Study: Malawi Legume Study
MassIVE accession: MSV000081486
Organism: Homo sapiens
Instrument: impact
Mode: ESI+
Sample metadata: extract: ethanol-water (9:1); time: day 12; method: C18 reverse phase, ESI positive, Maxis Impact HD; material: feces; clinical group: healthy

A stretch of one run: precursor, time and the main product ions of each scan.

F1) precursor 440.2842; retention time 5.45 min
89.064(98);95.087(152);99.082(63);149.134(101);155.012(73);161.103(63);191.113(105);192.107(82);195.102(82);226.951(79);238.997(79);263.047(105);268.266(73);272.938(133);279.118(73);293.110(76);299.259(999);300.266(149);319.199(70);356.850(92);359.184(73);373.244(82);384.197(82);393.089(79);399.030(76);399.084(124);429.032(92);438.223(95)

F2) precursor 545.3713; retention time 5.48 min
109.104(82);126.066(75);136.924(66);152.005(63);162.997(72);203.048(79);221.932(69);248.974(72);251.078(116);272.024(72);329.253(66);333.019(75);343.904(79);363.018(129);432.037(75);443.260(63);448.225(66);452.915(110);466.114(63);470.942(107);475.892(85);485.080(82);486.234(72);497.092(75);503.327(75);509.312(88);542.125(63);545.373(999)

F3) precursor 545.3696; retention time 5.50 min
125.093(88);184.072(85);189.135(59);203.005(98);214.997(52);238.078(59);255.216(95);281.065(75);288.918(59);294.108(144);351.721(79);365.164(75);365.811(79);397.177(65);407.212(95);444.861(79);461.269(59);462.016(98);486.922(79);495.362(65);522.886(52);523.030(59);527.180(59);545.370(999)

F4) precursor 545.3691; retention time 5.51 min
149.062(89);160.008(150);183.148(59);184.072(52);198.146(54);227.134(52);245.115(52);251.085(64);261.029(52);267.065(86);276.996(67);280.167(47);312.908(72);321.102(57);339.296(47);369.061(81);388.161(52);405.706(52);405.984(57);416.922(67);420.156(74);438.781(59);460.246(57);484.902(64);505.000(52);519.019(64);521.488(57);545.370(999)

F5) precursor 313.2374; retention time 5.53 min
105.036(120);117.890(95);149.062(901);149.129(44);150.064(56);151.124(56);167.043(44);172.952(47);205.994(64);220.026(42);223.093(61);234.970(44);252.151(73);255.118(47);258.954(49);269.121(73);270.897(49);272.997(42);278.109(49);279.235(51);293.210(118);293.930(86);294.206(78);296.237(54);297.264(51);298.036(64);304.187(54);313.234(999)

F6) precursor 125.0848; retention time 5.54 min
83.055(238);84.959(999);102.971(348);107.064(247);108.046(220);115.972(376)

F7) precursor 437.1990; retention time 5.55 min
81.069(75);99.080(98);144.085(69);181.083(69);185.188(72);229.152(92);239.242(81);241.086(69);269.284(81);296.214(81);299.261(999);300.273(95);301.119(69);313.226(66);320.125(95);336.056(124);365.119(84);379.234(165);383.295(69);395.119(75);399.139(81);411.031(75);421.268(66);422.265(133);423.285(66);423.342(153);429.737(110);437.195(883)

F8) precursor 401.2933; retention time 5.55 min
79.056(53);87.058(51);109.104(51);128.939(62);147.051(49);172.957(51);173.014(60);177.134(46);197.008(38);205.052(66);210.904(44);228.054(46);239.105(71);270.077(42);277.224(55);305.168(38);327.027(69);354.028(44);356.957(38);357.999(66);376.995(46);384.293(55);399.077(57);399.318(84);401.293(999)

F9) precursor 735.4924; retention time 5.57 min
117.093(92);135.006(92);175.125(86);178.971(86);187.001(79);204.051(79);223.035(106);282.286(82);316.011(86);324.954(79);367.288(86);373.704(150);396.949(86);427.201(82);437.182(92);450.253(79);485.112(82);494.594(123);530.732(89);566.293(82);593.246(106);661.681(82);670.357(86);689.946(106);718.759(92);732.146(82);733.425(99);735.493(999)

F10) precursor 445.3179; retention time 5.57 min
85.102(127);109.065(84);117.998(80);125.045(90);130.056(144);136.936(90);172.956(117);184.921(111);187.145(161);215.030(67);223.161(90);247.108(64);253.182(64);258.116(84);267.061(77);281.206(60);281.249(70);291.247(67);310.122(57);327.254(107);346.013(74);368.885(64);370.232(64);372.002(87);405.211(90);425.342(60);426.319(77);445.318(999)

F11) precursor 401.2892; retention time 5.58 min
99.045(57);117.940(51);125.084(72);149.064(78);175.038(60);231.006(54);263.988(114);264.973(60);271.200(72);314.920(69);328.088(63);336.941(105);357.012(57);366.988(78);381.328(60);385.232(72);398.285(63);399.210(63);399.251(108);401.291(999)

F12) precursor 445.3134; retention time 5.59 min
124.122(61);126.093(63);131.035(53);136.934(63);149.066(86);169.185(58);178.020(74);203.087(63);231.138(58);242.028(68);250.949(56);253.013(61);284.105(51);284.942(61);291.878(61);300.265(96);307.107(51);323.039(76);339.221(66);362.979(76);370.233(53);384.167(74);410.024(53);415.261(74);428.333(66);437.270(66);443.333(155);445.317(999)

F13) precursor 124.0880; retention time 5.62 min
83.059(29);84.044(27);124.088(999)

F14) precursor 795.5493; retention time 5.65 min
142.942(35);158.073(28);171.101(22);175.128(26);185.945(26);297.212(23);309.117(29);326.965(25);329.215(34);337.016(36);365.072(42);426.267(23);437.379(21);465.346(30);484.244(21);490.515(32);501.246(27);521.267(37);532.982(25);538.538(32);568.109(45);575.453(27);731.161(29);738.116(27);745.080(22);747.164(22);752.176(33);795.553(999)

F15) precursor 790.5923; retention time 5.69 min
117.094(246);164.913(103);168.037(186);175.137(345);184.078(389);232.910(103);233.177(151);239.120(91);242.922(83);257.973(123);321.241(99);337.094(151);349.268(95);380.085(135);384.082(103);462.287(107);576.338(95);653.858(99);657.082(115);664.428(99);707.531(99);715.116(95);731.500(115);747.057(91);752.348(87);768.342(95);773.572(159);790.597(999)

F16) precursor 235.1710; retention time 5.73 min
115.072(68);133.067(40);147.043(68);152.085(55);163.075(53);177.058(70);179.106(118);180.106(55);186.094(65);192.111(45);213.972(45);219.077(43);219.111(58);220.073(68);221.143(43);235.173(999)

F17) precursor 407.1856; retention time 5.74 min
82.947(63);83.085(201);123.032(57);126.029(50);128.955(85);157.063(82);161.130(50);221.067(72);251.114(104);265.284(85);310.692(88);318.039(79);323.240(75);329.185(53);331.023(79);344.290(50);372.246(75);395.010(88);399.846(60);405.215(94);405.308(53);407.187(999)

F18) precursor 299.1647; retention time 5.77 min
81.070(104);82.072(66);105.033(76);135.123(66);137.132(76);149.093(89);149.120(82);154.939(66);171.128(89);177.013(63);186.090(60);199.081(63);216.067(101);230.070(79);245.203(104);256.109(63);266.193(76);270.246(57);273.033(76);274.946(60);275.696(133);276.175(98);280.233(60);282.283(430);284.308(149);295.086(82);296.006(85);299.163(999)

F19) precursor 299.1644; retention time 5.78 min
83.084(54);84.961(59);90.957(40);100.110(52);134.106(54);165.072(50);167.124(70);177.083(59);228.986(63);231.128(79);250.945(65);252.261(50);254.250(45);264.275(56);265.168(45);266.287(63);270.283(241);275.255(88);277.125(56);282.262(119);282.281(133);282.323(70);283.174(47);283.288(115);284.295(52);297.158(97);297.209(59);299.160(999)

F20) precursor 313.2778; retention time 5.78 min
81.072(46);84.960(84);105.034(223);111.117(73);127.150(68);141.090(54);145.072(65);148.075(79);149.059(999);149.138(65);152.954(76);168.035(54);172.005(63);215.093(57);247.091(54);251.135(65);256.100(44);279.132(177);285.115(60);293.250(49);297.302(49);310.887(71);313.274(220)

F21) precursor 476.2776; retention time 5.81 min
86.102(77);120.102(68);135.116(74);136.050(94);145.996(91);162.036(88);164.007(200);182.021(68);205.074(80);284.076(71);300.766(68);313.278(477);336.181(86);337.106(143);337.253(114);337.280(188);338.284(117);350.850(77);392.107(68);397.711(97);431.120(126);433.242(220);440.304(71);454.413(71);456.554(86);457.299(74);461.293(71);476.280(999)

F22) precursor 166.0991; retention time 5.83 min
84.959(173);85.067(70);93.070(46);120.080(127);124.088(999);125.090(141);125.990(152);136.101(79);150.067(76);162.010(65);166.100(522)

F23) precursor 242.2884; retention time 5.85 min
85.102(54);140.994(80);175.041(97);191.026(66);207.946(51);225.057(91);228.131(60);242.287(999)

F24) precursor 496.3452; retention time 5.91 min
84.074(37);87.044(31);88.038(49);99.082(33);106.050(44);145.029(34);159.086(35);180.013(34);184.075(999);185.076(34);311.256(59);313.283(89);322.343(31);329.200(33);337.703(39);353.313(82);388.351(48);423.728(42);437.205(72);458.025(45);473.278(31);478.270(46);478.335(42);479.342(35);487.590(31);493.309(31);494.351(55);496.348(446)

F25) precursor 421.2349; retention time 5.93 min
98.989(80);125.034(86);133.092(58);141.903(61);146.986(191);164.991(77);180.988(68);193.079(71);198.992(65);222.058(61);222.948(77);252.272(101);255.001(80);269.272(86);291.099(58);321.141(92);322.158(80);323.240(58);351.059(108);355.206(58);359.199(86);365.249(61);377.700(89);393.129(58);394.893(71);419.191(58);419.230(89);421.238(999)

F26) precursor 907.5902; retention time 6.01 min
111.088(55);174.025(55);216.079(55);239.035(76);243.188(55);263.028(55);283.182(82);295.061(55);300.183(60);313.276(564);314.285(94);321.284(80);324.233(55);343.129(69);352.037(57);393.245(87);414.165(62);437.201(64);454.296(999);455.305(160);456.284(60);456.312(94);546.949(66);647.887(78);678.178(60);815.013(62);865.233(57);905.611(60)

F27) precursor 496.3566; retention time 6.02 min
86.092(28);104.107(35);125.000(60);184.075(999);185.077(70);186.081(25);247.762(24);311.267(22);314.282(24);411.044(24);437.208(25);463.761(23);479.341(21);493.229(21)

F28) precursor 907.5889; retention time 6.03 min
86.098(77);116.998(80);173.027(83);180.045(62);213.085(89);282.282(119);313.278(539);315.676(98);344.821(65);451.660(77);454.201(71);454.298(999);455.246(80);455.298(258);455.900(74);457.315(104);477.274(65);492.240(62);514.868(74);559.073(74);592.129(62);644.384(83);679.044(68);685.294(74);825.048(74);839.503(92);904.635(86);907.579(86)

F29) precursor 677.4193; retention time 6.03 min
125.134(86);140.902(90);184.077(236);190.966(90);199.181(70);258.253(96);278.085(73);295.290(80);337.102(139);361.257(93);365.146(120);366.038(120);370.212(70);417.954(93);440.121(90);440.179(110);460.170(66);461.262(86);537.498(139);538.524(329);573.364(153);581.042(66);615.023(116);617.298(93);632.426(70);652.003(93);656.293(80);677.411(999)

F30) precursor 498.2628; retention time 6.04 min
84.078(24);86.095(24);95.088(58);104.107(42);123.081(24);125.001(30);131.996(32);143.009(29);165.046(24);165.098(24);167.978(24);178.112(26);184.075(999);185.079(82);203.002(32);257.010(33);279.287(25);299.973(24);313.275(76);334.979(26);375.940(24);414.815(28);437.208(157);451.169(33);481.275(23);492.219(28);496.345(343);498.258(190)
